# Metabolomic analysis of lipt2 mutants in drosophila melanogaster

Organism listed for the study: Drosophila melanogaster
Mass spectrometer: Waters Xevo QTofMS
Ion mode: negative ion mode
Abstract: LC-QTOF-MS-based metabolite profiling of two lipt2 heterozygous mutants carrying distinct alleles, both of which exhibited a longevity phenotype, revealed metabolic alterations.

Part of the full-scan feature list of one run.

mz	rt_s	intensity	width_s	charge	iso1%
142.976	222	2.0e1	25	-	-
142.981	224	1.7e1	4	-	-
192.067	227	2.3e2	5	1	12
228.045	227	1.6e1	6	-	-
194.080	227	5.0e1	6	-	-
156.990	230	6.9e1	85	-	-
112.986	231	2.3e1	20	-	-
202.988	233	3.8e1	41	-	-
142.971	241	1.6e1	11	-	-
112.988	241	2.1e1	8	-	-
240.972	241	1.5e1	17	-	-
115.005	245	1.5e2	7	-	-
133.013	246	9.2e2	5	1	5
662.102	246	5.2e2	5	1	30
115.003	246	1.4e2	5	-	-
541.068	246	3.1e1	5	-	-
356.136	250	4.7e1	6	-	-
112.986	250	2.8e1	8	-	-
202.983	252	3.3e1	8	-	-
156.990	254	5.4e1	9	-	-
147.026	257	1.5e1	4	-	-
119.034	266	3.4e1	15	-	-
226.979	270	3.0e1	4	-	-
112.985	271	3.7e2	5	-	-
68.996	271	5.8e1	6	-	-
119.037	271	2.9e1	4	-	-
240.969	271	1.9e1	15	-	-
217.003	279	1.1e2	120	-	-
174.039	282	1.9e3	4	1	9
115.000	282	2.5e1	4	-	-
88.040	282	2.2e1	4	-	-
114.019	283	7.8e1	4	-	-
174.278	283	5.2e1	4	-	-
202.984	286	3.4e1	15	-	-
142.017	286	1.5e1	4	-	-
142.974	287	2.1e1	8	-	-
217.001	288	1.0e2	15	-	-
202.990	290	3.2e1	6	-	-
190.049	293	8.7e1	4	-	-
145.013	294	2.4e2	4	1	6
